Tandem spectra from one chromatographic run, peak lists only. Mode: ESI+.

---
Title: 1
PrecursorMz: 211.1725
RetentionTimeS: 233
mz_values: [93.067, 94.077, 105.037, 133.103, 135.119, 141.094, 149.067, 175.150, 193.157, 211.169]
intensity_values: [0.299, 0.247, 0.289, 0.515, 1.000, 0.239, 0.241, 0.866, 0.370, 0.302]

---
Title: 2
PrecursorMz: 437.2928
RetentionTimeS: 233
mz_values: [89.064, 133.089, 150.130, 171.098, 175.117, 221.157, 251.103, 435.237, 435.279, 437.294]
intensity_values: [0.080, 0.083, 0.046, 0.051, 0.046, 0.048, 0.055, 0.239, 0.315, 1.000]

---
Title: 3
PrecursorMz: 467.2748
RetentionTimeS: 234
mz_values: [121.046, 159.111, 194.123, 225.095, 226.101, 251.151, 277.102, 465.255, 465.296, 467.269]
intensity_values: [0.202, 0.149, 0.154, 0.219, 0.153, 0.160, 0.147, 0.621, 0.275, 1.000]

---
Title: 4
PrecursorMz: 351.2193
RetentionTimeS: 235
mz_values: [153.100, 175.110, 235.221, 275.180, 320.946, 327.205, 333.193, 335.203, 349.203, 349.233]
intensity_values: [0.358, 0.323, 0.323, 0.328, 0.378, 0.348, 0.388, 0.328, 1.000, 0.452]

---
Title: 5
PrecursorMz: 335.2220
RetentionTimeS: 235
mz_values: [136.088, 137.059, 167.075, 173.095, 217.185, 253.189, 277.182, 317.221, 319.173, 335.225]
intensity_values: [0.109, 0.124, 0.132, 0.111, 0.109, 0.193, 0.316, 0.132, 0.111, 1.000]

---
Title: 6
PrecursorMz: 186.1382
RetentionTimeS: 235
mz_values: [75.029, 105.066, 121.061, 125.097, 135.064, 162.968, 163.112, 169.084, 170.054, 182.105]
intensity_values: [0.139, 0.119, 0.143, 0.237, 0.108, 0.145, 1.000, 0.137, 0.106, 0.108]

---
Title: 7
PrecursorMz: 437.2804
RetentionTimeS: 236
mz_values: [133.096, 181.075, 182.016, 189.087, 233.091, 418.261, 419.281, 435.248, 435.271, 437.279]
intensity_values: [0.167, 0.167, 0.173, 0.175, 0.163, 0.182, 0.299, 0.560, 0.486, 1.000]

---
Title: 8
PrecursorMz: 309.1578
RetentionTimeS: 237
mz_values: [166.093, 183.106, 223.122, 235.076, 291.161, 291.204, 293.208, 307.141, 307.193, 309.160]
intensity_values: [0.251, 0.206, 0.239, 0.294, 0.312, 0.373, 0.271, 0.312, 0.287, 1.000]

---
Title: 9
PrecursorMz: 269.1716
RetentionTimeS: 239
mz_values: [93.068, 115.076, 160.128, 161.136, 173.092, 177.121, 195.146, 229.209, 236.146, 269.171]
intensity_values: [0.117, 0.122, 0.125, 0.102, 0.106, 0.187, 0.099, 0.136, 0.099, 1.000]

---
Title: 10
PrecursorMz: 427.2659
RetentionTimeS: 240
mz_values: [95.055, 109.098, 129.086, 133.094, 197.055, 245.146, 251.167, 280.118, 281.126, 427.266]
intensity_values: [0.218, 0.160, 0.156, 0.140, 0.142, 0.181, 0.152, 0.148, 0.255, 1.000]

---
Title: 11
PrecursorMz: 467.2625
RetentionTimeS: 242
mz_values: [207.097, 233.114, 251.119, 265.142, 267.154, 309.163, 449.265, 465.249, 465.273, 467.269]
intensity_values: [0.152, 0.132, 0.432, 0.216, 0.150, 0.160, 0.128, 0.239, 0.262, 1.000]

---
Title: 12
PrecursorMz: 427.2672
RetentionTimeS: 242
mz_values: [107.087, 110.073, 123.079, 210.113, 231.172, 291.208, 309.187, 410.301, 425.254, 427.265]
intensity_values: [0.268, 0.233, 0.313, 0.281, 0.230, 0.230, 0.230, 0.339, 0.246, 1.000]

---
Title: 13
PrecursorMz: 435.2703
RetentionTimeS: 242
mz_values: [97.064, 149.137, 209.073, 255.057, 335.190, 397.263, 399.233, 417.273, 433.254, 435.271]
intensity_values: [0.056, 0.052, 0.049, 0.048, 0.056, 0.059, 0.052, 0.067, 0.156, 1.000]

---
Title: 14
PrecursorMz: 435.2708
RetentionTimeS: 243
mz_values: [102.068, 209.078, 213.112, 232.128, 245.136, 401.213, 415.239, 433.218, 433.251, 435.272]
intensity_values: [0.065, 0.047, 0.058, 0.052, 0.054, 0.047, 0.047, 0.047, 0.198, 1.000]

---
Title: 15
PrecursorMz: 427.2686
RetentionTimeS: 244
mz_values: [81.063, 117.094, 275.122, 395.293, 409.212, 410.261, 411.234, 425.236, 425.299, 427.266]
intensity_values: [0.527, 0.663, 1.000, 0.435, 0.467, 0.511, 0.457, 0.549, 0.625, 0.739]

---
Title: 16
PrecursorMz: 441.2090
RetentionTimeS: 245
mz_values: [143.099, 189.117, 215.139, 231.133, 251.124, 266.083, 292.083, 425.267, 425.306, 439.242]
intensity_values: [0.434, 0.478, 0.453, 0.490, 0.446, 0.409, 0.434, 0.440, 0.824, 1.000]

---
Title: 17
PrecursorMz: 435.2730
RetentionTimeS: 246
mz_values: [115.079, 193.123, 226.074, 251.159, 319.164, 335.183, 337.101, 417.266, 433.266, 435.276]
intensity_values: [0.049, 0.062, 0.047, 0.045, 0.068, 0.059, 0.046, 0.124, 0.128, 1.000]

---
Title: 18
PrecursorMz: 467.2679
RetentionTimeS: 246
mz_values: [169.084, 209.108, 233.114, 251.123, 265.138, 447.238, 449.266, 465.255, 465.304, 467.265]
intensity_values: [0.103, 0.102, 0.111, 0.385, 0.150, 0.111, 0.260, 0.278, 0.152, 1.000]

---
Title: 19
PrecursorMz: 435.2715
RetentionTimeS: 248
mz_values: [167.071, 209.088, 235.094, 245.196, 251.123, 319.154, 377.205, 433.198, 433.260, 435.273]
intensity_values: [0.043, 0.074, 0.058, 0.043, 0.051, 0.033, 0.051, 0.038, 0.071, 1.000]

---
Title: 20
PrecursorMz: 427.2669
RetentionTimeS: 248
mz_values: [101.064, 129.088, 166.101, 189.133, 217.139, 275.065, 279.167, 391.224, 407.276, 427.273]
intensity_values: [1.000, 0.828, 0.717, 0.808, 0.980, 0.818, 0.869, 0.717, 0.737, 0.727]

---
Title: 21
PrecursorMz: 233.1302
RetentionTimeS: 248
mz_values: [91.056, 170.012, 173.046, 178.080, 179.080, 191.086, 204.103, 206.106, 218.116, 219.125]
intensity_values: [0.488, 0.558, 0.535, 0.419, 0.570, 0.558, 0.605, 1.000, 0.419, 0.477]

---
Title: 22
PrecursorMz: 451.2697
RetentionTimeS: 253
mz_values: [106.051, 203.105, 227.140, 267.171, 293.148, 309.169, 317.221, 411.148, 449.252, 451.265]
intensity_values: [0.101, 0.109, 0.098, 0.101, 0.109, 0.153, 0.116, 0.114, 0.355, 1.000]

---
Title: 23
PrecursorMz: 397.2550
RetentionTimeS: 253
mz_values: [163.033, 175.035, 181.023, 245.120, 299.163, 341.246, 360.263, 377.266, 395.239, 397.261]
intensity_values: [0.256, 0.376, 0.230, 0.509, 0.307, 0.293, 0.336, 0.307, 0.497, 1.000]

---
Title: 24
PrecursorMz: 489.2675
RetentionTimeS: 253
mz_values: [107.050, 161.103, 211.149, 236.092, 299.146, 301.165, 321.217, 453.253, 454.255, 471.250]
intensity_values: [0.638, 0.487, 0.487, 0.533, 0.744, 0.809, 0.500, 1.000, 0.625, 0.842]

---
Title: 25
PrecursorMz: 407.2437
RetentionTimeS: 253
mz_values: [91.057, 141.087, 173.136, 177.089, 265.144, 291.158, 371.216, 373.228, 405.203, 405.234]
intensity_values: [0.689, 0.782, 0.807, 0.647, 0.765, 0.857, 0.664, 0.740, 0.748, 1.000]

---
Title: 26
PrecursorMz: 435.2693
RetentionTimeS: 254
mz_values: [109.104, 208.069, 223.142, 347.099, 377.231, 418.263, 419.263, 433.222, 433.254, 435.269]
intensity_values: [0.047, 0.044, 0.058, 0.040, 0.036, 0.036, 0.038, 0.101, 0.111, 1.000]

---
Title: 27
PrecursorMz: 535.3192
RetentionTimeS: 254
mz_values: [133.087, 193.120, 267.153, 325.108, 403.201, 411.096, 477.275, 517.278, 533.300, 535.325]
intensity_values: [0.118, 0.138, 0.120, 0.089, 0.103, 0.085, 0.090, 0.090, 0.360, 1.000]

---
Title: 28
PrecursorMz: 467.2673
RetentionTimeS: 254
mz_values: [183.107, 264.103, 267.114, 431.265, 447.253, 449.259, 450.264, 465.247, 465.325, 467.267]
intensity_values: [0.202, 0.190, 0.193, 0.233, 0.195, 0.170, 0.161, 0.229, 0.172, 1.000]

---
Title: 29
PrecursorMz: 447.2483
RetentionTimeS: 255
mz_values: [125.092, 127.101, 165.052, 224.139, 227.134, 311.215, 393.255, 412.274, 413.233, 445.242]
intensity_values: [0.340, 0.330, 0.370, 0.340, 0.340, 0.340, 0.335, 0.552, 0.379, 1.000]

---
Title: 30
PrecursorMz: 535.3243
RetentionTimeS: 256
mz_values: [81.073, 115.078, 275.141, 309.179, 318.209, 375.213, 517.327, 533.229, 533.308, 535.321]
intensity_values: [0.114, 0.112, 0.117, 0.095, 0.088, 0.108, 0.110, 0.143, 0.377, 1.000]

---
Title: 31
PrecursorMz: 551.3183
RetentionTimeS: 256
mz_values: [133.087, 184.071, 245.135, 251.127, 309.172, 336.188, 531.283, 549.262, 549.301, 551.310]
intensity_values: [0.245, 0.228, 0.230, 0.270, 0.230, 0.263, 0.299, 0.449, 0.710, 1.000]

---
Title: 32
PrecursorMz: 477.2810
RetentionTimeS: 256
mz_values: [131.083, 133.084, 189.110, 267.121, 307.117, 309.108, 351.156, 474.269, 475.264, 477.281]
intensity_values: [0.202, 0.226, 0.175, 0.195, 0.342, 0.167, 0.165, 0.224, 0.257, 1.000]

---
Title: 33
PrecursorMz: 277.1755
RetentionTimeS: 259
mz_values: [95.047, 105.069, 106.055, 149.021, 163.112, 198.928, 201.135, 203.145, 217.143, 233.130]
intensity_values: [0.529, 0.636, 0.512, 0.504, 0.479, 0.876, 1.000, 0.570, 0.760, 0.851]

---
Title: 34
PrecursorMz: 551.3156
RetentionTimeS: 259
mz_values: [207.099, 211.093, 223.096, 225.105, 309.151, 333.165, 337.101, 435.233, 549.307, 551.319]
intensity_values: [0.186, 0.154, 0.157, 0.191, 0.165, 0.260, 0.800, 0.176, 0.586, 1.000]

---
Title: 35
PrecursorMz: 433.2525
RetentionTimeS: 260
mz_values: [227.126, 245.142, 259.134, 267.170, 317.183, 373.198, 374.241, 399.252, 415.234, 433.248]
intensity_values: [0.654, 0.636, 0.296, 0.265, 0.318, 0.296, 0.252, 0.330, 0.368, 1.000]

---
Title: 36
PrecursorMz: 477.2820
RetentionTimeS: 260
mz_values: [139.054, 189.136, 221.146, 281.125, 419.239, 443.276, 459.272, 475.242, 475.280, 477.281]
intensity_values: [0.133, 0.131, 0.138, 0.143, 0.131, 0.155, 0.179, 0.271, 0.366, 1.000]

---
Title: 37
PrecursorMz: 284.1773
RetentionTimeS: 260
mz_values: [107.049, 147.073, 159.081, 180.180, 189.127, 227.195, 243.229, 267.202]
intensity_values: [1.000, 0.042, 0.041, 0.043, 0.189, 0.043, 0.045, 0.052]

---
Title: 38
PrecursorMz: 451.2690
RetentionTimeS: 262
mz_values: [95.051, 159.080, 249.145, 260.129, 351.215, 353.227, 415.227, 433.262, 449.247, 451.270]
intensity_values: [0.133, 0.165, 0.142, 0.134, 0.156, 0.125, 0.142, 0.130, 0.848, 1.000]

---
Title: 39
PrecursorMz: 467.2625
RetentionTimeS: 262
mz_values: [121.105, 128.073, 151.075, 199.094, 251.127, 266.156, 267.124, 451.271, 465.244, 467.266]
intensity_values: [0.269, 0.217, 0.190, 0.228, 0.329, 0.217, 0.198, 0.283, 0.432, 1.000]

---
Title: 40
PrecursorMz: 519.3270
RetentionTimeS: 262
mz_values: [175.111, 177.088, 249.133, 251.126, 279.173, 293.170, 317.173, 503.342, 517.271, 519.326]
intensity_values: [0.133, 0.121, 0.138, 0.150, 0.125, 0.159, 0.161, 0.199, 0.167, 1.000]

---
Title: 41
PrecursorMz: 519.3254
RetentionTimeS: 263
mz_values: [93.071, 99.081, 220.139, 225.121, 259.086, 293.181, 307.147, 437.231, 517.277, 519.329]
intensity_values: [0.129, 0.119, 0.124, 0.122, 0.118, 0.129, 0.173, 0.125, 0.192, 1.000]

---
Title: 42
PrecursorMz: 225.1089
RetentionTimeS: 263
mz_values: [109.065, 159.969, 194.098, 207.210, 208.094, 225.106]
intensity_values: [0.195, 0.207, 0.199, 0.244, 0.167, 1.000]

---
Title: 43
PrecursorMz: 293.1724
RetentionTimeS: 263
mz_values: [99.043, 123.085, 127.111, 149.100, 153.085, 165.095, 173.131, 193.181, 233.149, 293.169]
intensity_values: [0.412, 0.544, 0.363, 0.423, 0.363, 0.417, 0.423, 0.527, 0.390, 1.000]

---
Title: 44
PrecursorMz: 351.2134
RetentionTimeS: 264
mz_values: [97.028, 123.040, 144.108, 147.114, 165.063, 191.174, 301.216, 311.194, 349.194, 351.213]
intensity_values: [0.039, 0.049, 0.039, 0.040, 0.043, 0.047, 0.038, 0.038, 0.084, 1.000]

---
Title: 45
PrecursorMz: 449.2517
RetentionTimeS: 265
mz_values: [184.078, 193.116, 207.131, 211.090, 308.133, 331.145, 447.197, 447.236, 447.284, 449.255]
intensity_values: [0.127, 0.103, 0.154, 0.114, 0.123, 0.107, 0.130, 0.194, 0.174, 1.000]

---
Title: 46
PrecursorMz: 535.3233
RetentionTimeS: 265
mz_values: [89.062, 177.112, 227.127, 233.153, 247.135, 251.129, 309.167, 519.335, 533.313, 535.326]
intensity_values: [0.108, 0.112, 0.108, 0.132, 0.171, 0.108, 0.164, 0.132, 0.384, 1.000]

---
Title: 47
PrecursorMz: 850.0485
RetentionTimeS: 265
mz_values: [207.065, 209.087, 276.983, 281.182, 352.227, 385.203, 675.983, 807.997, 809.002, 850.044]
intensity_values: [0.134, 0.134, 0.148, 0.120, 0.144, 0.120, 0.250, 1.000, 0.153, 0.416]

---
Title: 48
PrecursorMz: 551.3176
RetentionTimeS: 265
mz_values: [160.048, 165.093, 184.072, 249.143, 335.185, 359.145, 376.223, 549.305, 549.359, 551.314]
intensity_values: [0.137, 0.208, 0.246, 0.143, 0.150, 0.421, 0.159, 0.395, 0.216, 1.000]

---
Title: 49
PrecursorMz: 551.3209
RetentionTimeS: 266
mz_values: [133.085, 177.114, 184.077, 335.179, 336.187, 532.279, 549.212, 549.305, 549.370, 551.313]
intensity_values: [0.221, 0.446, 0.181, 0.162, 0.211, 0.176, 0.172, 0.688, 0.250, 1.000]

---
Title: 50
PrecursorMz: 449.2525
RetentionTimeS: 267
mz_values: [108.086, 133.100, 159.121, 247.134, 265.144, 289.155, 307.152, 349.185, 447.264, 449.256]
intensity_values: [0.135, 0.127, 0.143, 0.132, 0.139, 0.128, 0.151, 0.173, 0.319, 1.000]

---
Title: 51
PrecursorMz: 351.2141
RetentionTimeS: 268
mz_values: [99.078, 185.129, 216.187, 223.095, 227.123, 230.163, 249.148, 335.218, 349.196, 351.213]
intensity_values: [0.043, 0.069, 0.042, 0.052, 0.049, 0.044, 0.040, 0.094, 0.280, 1.000]

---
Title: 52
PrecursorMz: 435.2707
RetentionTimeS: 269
mz_values: [155.103, 167.072, 202.112, 212.071, 269.154, 332.247, 335.184, 401.279, 433.253, 435.268]
intensity_values: [0.111, 0.099, 0.090, 0.087, 0.110, 0.080, 0.126, 0.105, 0.528, 1.000]

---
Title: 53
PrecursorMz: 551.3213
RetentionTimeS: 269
mz_values: [183.106, 225.106, 245.146, 265.145, 335.187, 532.292, 549.263, 549.305, 549.362, 551.320]
intensity_values: [0.244, 0.225, 0.323, 0.330, 0.294, 0.263, 0.431, 0.560, 0.344, 1.000]

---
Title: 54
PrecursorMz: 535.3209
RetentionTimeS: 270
mz_values: [199.148, 267.154, 329.136, 337.111, 365.139, 394.252, 533.222, 533.305, 533.345, 535.326]
intensity_values: [0.101, 0.107, 0.094, 0.096, 0.096, 0.096, 0.117, 0.472, 0.151, 1.000]

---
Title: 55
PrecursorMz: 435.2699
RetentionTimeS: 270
mz_values: [169.121, 181.083, 184.076, 283.165, 351.198, 371.078, 417.224, 433.257, 433.294, 435.268]
intensity_values: [0.070, 0.079, 0.070, 0.070, 0.093, 0.078, 0.076, 0.497, 0.117, 1.000]

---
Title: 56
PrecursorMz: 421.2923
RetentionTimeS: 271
mz_values: [135.080, 153.048, 187.110, 233.151, 235.092, 249.142, 403.279, 419.194, 419.240, 421.294]
intensity_values: [0.056, 0.050, 0.097, 0.052, 0.083, 0.074, 0.098, 0.050, 0.096, 1.000]

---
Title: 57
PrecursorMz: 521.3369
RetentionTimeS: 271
mz_values: [153.091, 193.122, 281.094, 321.170, 347.125, 393.260, 483.341, 519.254, 519.330, 521.341]
intensity_values: [0.124, 0.107, 0.092, 0.092, 0.093, 0.092, 0.123, 0.092, 0.470, 1.000]

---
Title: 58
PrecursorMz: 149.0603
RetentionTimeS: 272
mz_values: [105.035, 113.081, 131.050, 149.059]
intensity_values: [0.127, 0.045, 0.108, 1.000]

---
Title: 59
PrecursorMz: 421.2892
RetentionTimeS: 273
mz_values: [172.134, 183.060, 249.142, 269.135, 360.223, 377.258, 403.273, 419.239, 419.278, 421.288]
intensity_values: [0.035, 0.045, 0.034, 0.040, 0.034, 0.036, 0.051, 0.080, 0.106, 1.000]

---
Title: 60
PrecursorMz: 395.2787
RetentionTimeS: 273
mz_values: [127.111, 139.110, 149.101, 165.087, 181.110, 342.251, 359.258, 377.262, 378.262, 393.217]
intensity_values: [0.561, 0.429, 0.604, 0.445, 0.478, 0.440, 1.000, 0.879, 0.429, 0.555]

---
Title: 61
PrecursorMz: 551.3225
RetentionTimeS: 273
mz_values: [99.047, 167.106, 191.142, 251.127, 267.159, 291.158, 335.183, 435.234, 549.300, 549.337]
intensity_values: [0.313, 0.297, 0.319, 0.687, 0.345, 0.306, 0.429, 0.397, 1.000, 0.523]

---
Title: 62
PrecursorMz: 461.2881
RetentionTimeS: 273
mz_values: [161.067, 161.120, 183.102, 201.145, 284.219, 303.203, 318.184, 328.248, 365.151, 459.258]
intensity_values: [0.492, 0.416, 0.600, 0.438, 0.432, 0.459, 0.384, 0.719, 0.362, 1.000]

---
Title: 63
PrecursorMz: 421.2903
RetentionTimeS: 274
mz_values: [97.052, 161.127, 207.069, 231.199, 249.144, 262.019, 403.269, 419.235, 419.270, 421.288]
intensity_values: [0.120, 0.123, 0.138, 0.102, 0.136, 0.106, 0.137, 0.204, 0.428, 1.000]

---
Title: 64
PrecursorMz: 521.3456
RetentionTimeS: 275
mz_values: [96.088, 187.147, 199.094, 202.134, 269.945, 281.169, 428.285, 469.334, 519.325, 521.347]
intensity_values: [0.095, 0.105, 0.098, 0.081, 0.081, 0.131, 0.102, 0.097, 0.519, 1.000]

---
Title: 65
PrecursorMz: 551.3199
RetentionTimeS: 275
mz_values: [125.092, 165.092, 251.124, 335.183, 493.280, 549.269, 549.302, 549.334, 549.376, 551.315]
intensity_values: [0.324, 0.440, 0.342, 0.443, 0.262, 0.458, 0.943, 0.549, 0.510, 1.000]

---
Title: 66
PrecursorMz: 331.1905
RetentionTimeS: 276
mz_values: [89.059, 149.058, 161.063, 166.065, 213.126, 229.069, 298.215, 306.209, 329.175, 331.186]
intensity_values: [0.182, 0.981, 0.247, 0.255, 0.186, 0.190, 0.221, 0.243, 0.293, 1.000]

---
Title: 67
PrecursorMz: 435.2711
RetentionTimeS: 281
mz_values: [153.096, 183.096, 261.143, 303.123, 376.181, 383.229, 418.255, 433.216, 433.259, 435.271]
intensity_values: [0.037, 0.043, 0.057, 0.030, 0.038, 0.030, 0.056, 0.037, 0.204, 1.000]

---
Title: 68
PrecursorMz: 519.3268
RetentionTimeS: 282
mz_values: [125.094, 147.125, 184.074, 246.227, 249.148, 265.124, 298.186, 368.968, 517.316, 519.326]
intensity_values: [0.132, 0.104, 0.144, 0.108, 0.115, 0.108, 0.132, 0.125, 0.417, 1.000]

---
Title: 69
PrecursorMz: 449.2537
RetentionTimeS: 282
mz_values: [139.078, 183.105, 184.106, 231.134, 261.143, 305.153, 311.146, 388.265, 447.273, 449.250]
intensity_values: [0.430, 0.252, 0.288, 0.248, 0.271, 0.268, 0.258, 0.245, 0.646, 1.000]

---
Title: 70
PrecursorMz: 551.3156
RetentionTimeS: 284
mz_values: [229.067, 251.122, 291.153, 335.188, 353.227, 393.217, 548.355, 549.321, 549.377, 551.318]
intensity_values: [0.182, 0.350, 0.207, 0.327, 0.239, 0.258, 0.192, 0.561, 0.270, 1.000]

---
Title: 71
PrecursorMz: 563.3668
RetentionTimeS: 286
mz_values: [329.180, 351.215, 363.185, 380.231, 421.255, 447.291, 505.301, 529.393, 561.339, 563.360]
intensity_values: [0.101, 0.109, 0.095, 0.109, 0.106, 0.095, 0.095, 0.096, 0.404, 1.000]

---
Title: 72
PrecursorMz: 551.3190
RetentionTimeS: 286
mz_values: [99.046, 191.146, 193.091, 251.135, 329.187, 335.180, 337.104, 549.296, 549.338, 551.323]
intensity_values: [0.192, 0.192, 0.207, 0.297, 0.190, 0.375, 0.231, 0.328, 0.469, 1.000]

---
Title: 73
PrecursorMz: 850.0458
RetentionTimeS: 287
mz_values: [301.285, 543.980, 635.959, 655.976, 675.973, 807.999, 808.996, 810.011, 850.050]
intensity_values: [0.042, 0.052, 0.051, 0.053, 0.095, 1.000, 0.106, 0.052, 0.396]

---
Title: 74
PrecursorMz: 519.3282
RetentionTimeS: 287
mz_values: [83.048, 99.041, 199.139, 221.159, 228.161, 319.910, 339.189, 503.291, 517.313, 519.330]
intensity_values: [0.237, 0.273, 0.258, 0.237, 0.273, 0.243, 0.264, 0.282, 0.356, 1.000]

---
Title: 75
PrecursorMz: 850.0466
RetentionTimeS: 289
mz_values: [227.928, 245.937, 288.300, 359.943, 563.964, 635.963, 675.985, 808.004, 809.011, 850.056]
intensity_values: [0.044, 0.064, 0.046, 0.073, 0.065, 0.063, 0.080, 1.000, 0.177, 0.474]

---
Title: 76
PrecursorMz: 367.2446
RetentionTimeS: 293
mz_values: [95.086, 125.095, 147.115, 195.211, 209.049, 225.147, 266.247, 365.136, 365.202, 367.242]
intensity_values: [0.108, 0.106, 0.096, 0.092, 0.092, 0.107, 0.125, 0.422, 0.117, 1.000]

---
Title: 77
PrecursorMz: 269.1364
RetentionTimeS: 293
mz_values: [121.065, 123.117, 195.139, 211.202, 225.113, 229.212, 251.162, 254.258, 267.153, 269.135]
intensity_values: [0.151, 0.096, 0.112, 0.132, 0.142, 0.089, 0.123, 0.160, 0.313, 1.000]

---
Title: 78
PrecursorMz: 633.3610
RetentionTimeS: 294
mz_values: [93.069, 205.087, 401.205, 427.206, 433.218, 535.321, 559.287, 569.475, 631.341, 633.355]
intensity_values: [0.369, 0.301, 0.297, 0.486, 0.345, 0.337, 0.305, 0.325, 1.000, 0.839]

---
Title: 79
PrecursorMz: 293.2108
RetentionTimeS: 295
mz_values: [151.110, 175.152, 182.113, 194.161, 233.158, 247.210, 275.201, 277.139, 277.226, 291.195]
intensity_values: [0.704, 0.633, 0.592, 0.581, 0.919, 0.541, 1.000, 0.551, 0.980, 0.581]

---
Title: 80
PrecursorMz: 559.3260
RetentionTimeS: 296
mz_values: [109.097, 181.128, 221.161, 249.163, 304.176, 316.281, 319.194, 359.148, 557.304, 559.321]
intensity_values: [0.332, 0.271, 0.275, 0.281, 0.261, 0.647, 0.295, 0.258, 0.746, 1.000]

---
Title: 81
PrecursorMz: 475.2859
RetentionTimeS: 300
mz_values: [125.100, 159.121, 177.127, 265.145, 315.211, 383.214, 410.349, 420.279, 473.192, 473.303]
intensity_values: [0.775, 0.932, 0.753, 0.831, 0.809, 0.798, 0.955, 0.775, 1.000, 0.888]

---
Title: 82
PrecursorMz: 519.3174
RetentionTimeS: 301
mz_values: [183.099, 190.090, 193.122, 242.155, 349.194, 403.240, 503.341, 516.309, 517.315, 519.319]
intensity_values: [0.087, 0.073, 0.103, 0.075, 0.078, 0.070, 0.106, 0.075, 0.338, 1.000]

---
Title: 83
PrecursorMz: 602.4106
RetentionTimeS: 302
mz_values: [171.138, 172.140, 205.088, 227.136, 349.174, 371.246, 585.398, 586.321, 599.324, 602.402]
intensity_values: [1.000, 0.264, 0.088, 0.151, 0.086, 0.092, 0.200, 0.094, 0.174, 0.757]

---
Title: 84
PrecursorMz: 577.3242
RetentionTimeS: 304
mz_values: [149.095, 267.159, 293.201, 337.105, 363.210, 378.236, 391.201, 575.313, 575.350, 577.328]
intensity_values: [0.109, 0.259, 0.111, 0.267, 0.109, 0.097, 0.115, 0.239, 0.230, 1.000]

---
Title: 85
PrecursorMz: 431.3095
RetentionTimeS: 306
mz_values: [105.036, 137.057, 137.095, 169.086, 254.242, 298.275, 299.272, 312.257, 429.253, 431.307]
intensity_values: [0.257, 0.370, 0.332, 0.245, 0.477, 1.000, 0.310, 0.868, 0.370, 0.542]

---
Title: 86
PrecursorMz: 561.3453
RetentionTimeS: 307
mz_values: [144.106, 223.100, 225.148, 235.130, 299.260, 335.223, 361.204, 517.341, 559.328, 561.340]
intensity_values: [0.176, 0.158, 0.143, 0.216, 0.160, 0.176, 0.141, 0.141, 0.386, 1.000]

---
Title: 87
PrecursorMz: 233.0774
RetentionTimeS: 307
mz_values: [190.007, 211.120, 215.138, 231.053, 231.252, 233.078]
intensity_values: [0.168, 0.149, 0.128, 0.134, 0.146, 1.000]

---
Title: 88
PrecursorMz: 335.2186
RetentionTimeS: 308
mz_values: [93.072, 97.102, 180.147, 197.039, 225.127, 274.223, 290.243, 301.186, 333.246, 335.217]
intensity_values: [0.053, 0.032, 0.041, 0.039, 0.042, 0.033, 0.033, 0.045, 0.071, 1.000]

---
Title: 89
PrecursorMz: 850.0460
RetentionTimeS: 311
mz_values: [236.959, 675.976, 807.999, 809.007, 850.054]
intensity_values: [0.056, 0.114, 1.000, 0.101, 0.274]

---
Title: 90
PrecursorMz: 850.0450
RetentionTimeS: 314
mz_values: [119.083, 268.263, 371.323, 415.210, 416.223, 437.193, 438.195, 808.001, 809.023, 850.040]
intensity_values: [0.196, 0.642, 0.367, 0.412, 0.224, 1.000, 0.323, 0.931, 0.202, 0.412]

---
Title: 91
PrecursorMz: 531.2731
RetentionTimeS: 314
mz_values: [118.085, 119.087, 184.121, 217.145, 243.198, 252.129, 281.147, 415.211, 433.258, 531.269]
intensity_values: [0.624, 1.000, 0.298, 0.298, 0.335, 0.422, 0.353, 0.349, 0.303, 0.491]

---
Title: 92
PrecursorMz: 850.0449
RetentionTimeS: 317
mz_values: [245.945, 299.160, 523.952, 543.965, 563.962, 655.963, 675.981, 807.998, 808.995, 850.054]
intensity_values: [0.056, 0.057, 0.050, 0.059, 0.063, 0.062, 0.152, 1.000, 0.152, 0.343]

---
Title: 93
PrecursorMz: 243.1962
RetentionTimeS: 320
mz_values: [97.062, 99.080, 103.080, 121.100, 139.106, 141.088, 165.166, 189.166, 225.150, 243.193]
intensity_values: [0.201, 0.183, 0.192, 0.219, 0.198, 0.165, 0.256, 0.177, 0.262, 1.000]

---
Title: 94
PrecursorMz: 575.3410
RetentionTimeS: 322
mz_values: [155.106, 167.104, 169.099, 231.025, 299.164, 300.170, 301.167, 415.220, 473.277, 573.342]
intensity_values: [0.115, 0.114, 0.109, 0.117, 1.000, 0.350, 0.148, 0.151, 0.106, 0.214]

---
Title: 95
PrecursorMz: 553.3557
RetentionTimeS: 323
mz_values: [97.104, 111.115, 135.124, 143.105, 195.139, 221.122, 271.149, 277.182, 337.104, 337.241]
intensity_values: [0.430, 0.574, 0.386, 0.498, 0.377, 0.776, 0.381, 1.000, 0.439, 0.372]

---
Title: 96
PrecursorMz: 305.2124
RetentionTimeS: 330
mz_values: [83.086, 97.100, 111.113, 162.134, 169.088, 173.126, 225.117, 241.138, 256.175, 259.088]
intensity_values: [0.857, 0.879, 1.000, 0.659, 0.681, 0.659, 0.824, 0.637, 0.692, 0.692]

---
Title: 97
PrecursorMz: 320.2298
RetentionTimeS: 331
mz_values: [125.132, 167.077, 205.156, 211.098, 253.159, 267.133, 277.180, 278.187, 303.157, 318.240]
intensity_values: [1.000, 0.461, 0.469, 0.477, 0.602, 0.539, 0.891, 0.453, 0.578, 0.438]

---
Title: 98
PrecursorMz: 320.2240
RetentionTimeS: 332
mz_values: [107.068, 133.100, 164.115, 178.134, 239.129, 241.047, 295.202, 318.210, 318.263, 320.224]
intensity_values: [0.237, 0.234, 0.248, 0.292, 0.281, 0.230, 0.310, 0.270, 0.234, 1.000]

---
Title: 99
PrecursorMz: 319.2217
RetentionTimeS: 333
mz_values: [95.084, 97.066, 141.094, 183.100, 277.181, 279.172, 283.242, 295.191, 317.203, 319.226]
intensity_values: [0.323, 0.123, 0.120, 0.120, 0.270, 0.122, 0.135, 0.222, 0.183, 1.000]

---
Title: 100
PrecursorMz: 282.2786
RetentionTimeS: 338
mz_values: [149.120, 155.137, 169.120, 180.184, 209.224, 237.149, 238.185, 247.237, 263.200, 265.145]
intensity_values: [0.444, 0.458, 0.401, 0.451, 0.591, 0.507, 0.521, 0.535, 1.000, 0.669]

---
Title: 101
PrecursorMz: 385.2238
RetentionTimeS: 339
mz_values: [157.086, 161.094, 167.101, 183.101, 185.136, 215.128, 305.263, 306.271, 331.200, 385.218]
intensity_values: [0.065, 0.073, 0.103, 0.106, 0.067, 0.062, 0.074, 0.075, 0.075, 1.000]

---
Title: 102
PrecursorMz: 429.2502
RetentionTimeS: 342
mz_values: [177.110, 195.127, 349.294, 350.300, 367.141]
intensity_values: [0.044, 0.136, 1.000, 0.251, 0.057]

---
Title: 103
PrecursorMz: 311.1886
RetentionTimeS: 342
mz_values: [85.101, 99.080, 107.054, 193.151, 211.131, 275.201, 293.211, 294.217, 309.166, 309.226]
intensity_values: [0.075, 0.142, 0.056, 0.049, 0.075, 0.047, 1.000, 0.106, 0.051, 0.084]

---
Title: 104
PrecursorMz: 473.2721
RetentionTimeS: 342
mz_values: [105.073, 133.084, 151.105, 239.141, 317.119, 393.331, 394.310, 395.322, 471.311, 473.272]
intensity_values: [0.134, 0.213, 0.126, 0.108, 0.116, 0.310, 0.137, 0.108, 0.136, 1.000]

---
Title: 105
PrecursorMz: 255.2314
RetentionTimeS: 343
mz_values: [114.104, 115.076, 125.061, 129.091, 143.105, 160.119, 185.157, 219.208, 237.223, 238.224]
intensity_values: [0.336, 0.270, 0.317, 0.259, 0.355, 0.255, 0.262, 0.541, 1.000, 0.398]

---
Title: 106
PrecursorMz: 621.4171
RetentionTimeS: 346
mz_values: [287.951, 289.936, 292.919, 295.221, 337.238, 351.124, 393.974, 477.988, 540.001, 621.416]
intensity_values: [0.022, 0.024, 0.021, 0.027, 0.024, 0.037, 0.023, 0.047, 0.021, 1.000]

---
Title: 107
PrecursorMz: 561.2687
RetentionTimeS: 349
mz_values: [89.057, 133.083, 177.115, 243.234, 327.202, 441.317, 481.312, 481.372, 482.375, 561.266]
intensity_values: [0.022, 0.028, 0.040, 0.021, 0.023, 0.068, 0.021, 0.189, 0.049, 1.000]

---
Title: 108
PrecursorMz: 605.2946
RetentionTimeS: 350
mz_values: [89.061, 177.110, 199.206, 287.257, 485.344, 486.351, 525.399, 526.406, 603.391, 605.295]
intensity_values: [0.025, 0.025, 0.018, 0.032, 0.107, 0.019, 0.235, 0.069, 0.022, 1.000]

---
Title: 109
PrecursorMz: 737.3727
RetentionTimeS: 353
mz_values: [617.422, 618.423, 635.427, 636.438, 637.443, 657.477, 658.480, 659.493, 735.439, 737.373]
intensity_values: [0.085, 0.022, 0.015, 0.030, 0.026, 0.070, 0.024, 0.013, 0.013, 1.000]

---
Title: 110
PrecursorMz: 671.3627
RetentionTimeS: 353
mz_values: [147.077, 203.147, 349.194, 377.191, 399.173, 591.404, 592.406, 593.406, 617.374, 655.423]
intensity_values: [0.101, 0.130, 0.086, 0.085, 0.107, 1.000, 0.362, 0.118, 0.091, 0.081]

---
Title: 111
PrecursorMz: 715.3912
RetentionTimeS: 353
mz_values: [249.108, 281.141, 399.177, 443.203, 635.435, 636.438, 637.446, 713.367, 713.414, 713.462]
intensity_values: [0.044, 0.045, 0.061, 0.050, 1.000, 0.362, 0.108, 0.059, 0.067, 0.059]

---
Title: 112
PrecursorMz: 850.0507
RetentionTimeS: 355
mz_values: [276.970, 563.959, 675.991, 767.515, 768.518, 769.511, 770.512, 808.001, 809.006, 850.049]
intensity_values: [0.060, 0.066, 0.080, 0.595, 0.332, 0.111, 0.065, 1.000, 0.237, 0.417]

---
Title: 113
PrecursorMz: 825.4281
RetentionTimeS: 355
mz_values: [246.130, 341.265, 342.278, 387.229, 423.219, 443.215, 463.362, 745.544, 823.450, 825.422]
intensity_values: [0.210, 1.000, 0.317, 0.180, 0.413, 0.266, 0.193, 0.254, 0.193, 0.579]

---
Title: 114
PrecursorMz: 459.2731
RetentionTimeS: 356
mz_values: [133.083, 151.092, 177.128, 240.141, 319.285, 320.287, 363.310, 364.318, 399.240, 402.298]
intensity_values: [0.070, 0.088, 0.103, 0.063, 1.000, 0.056, 0.152, 0.096, 0.069, 0.061]

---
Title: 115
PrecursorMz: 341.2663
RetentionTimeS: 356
mz_values: [163.073, 197.131, 240.233, 277.214, 279.235, 303.229, 323.256, 325.193, 339.152, 341.267]
intensity_values: [1.000, 0.089, 0.106, 0.092, 0.116, 0.107, 0.110, 0.096, 0.153, 0.560]

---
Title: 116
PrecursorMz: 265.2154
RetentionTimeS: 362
mz_values: [85.063, 99.046, 205.197, 209.122, 229.194, 231.218, 237.195, 247.200, 247.242, 249.160]
intensity_values: [0.657, 0.695, 0.781, 0.781, 1.000, 0.657, 0.705, 0.648, 0.543, 0.562]

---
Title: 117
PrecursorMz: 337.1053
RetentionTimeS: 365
mz_values: [141.092, 163.110, 169.045, 191.171, 205.128, 295.224, 296.225, 335.180, 335.224, 337.108]
intensity_values: [0.113, 0.113, 0.113, 0.112, 0.121, 0.109, 0.118, 0.144, 0.246, 1.000]

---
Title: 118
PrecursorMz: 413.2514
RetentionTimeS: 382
mz_values: [89.059, 133.086, 151.097, 251.252, 269.252, 333.298, 334.299, 395.325, 411.368, 413.252]
intensity_values: [0.045, 0.059, 0.180, 0.040, 0.044, 0.650, 0.049, 0.046, 0.047, 1.000]

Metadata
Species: Homo sapiens
Instrument: maXis
Preparation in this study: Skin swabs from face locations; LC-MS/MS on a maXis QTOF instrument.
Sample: material: facial skin swab; treatment: Colgate facial cleanser; time: day 1, 8 hours after first use
Data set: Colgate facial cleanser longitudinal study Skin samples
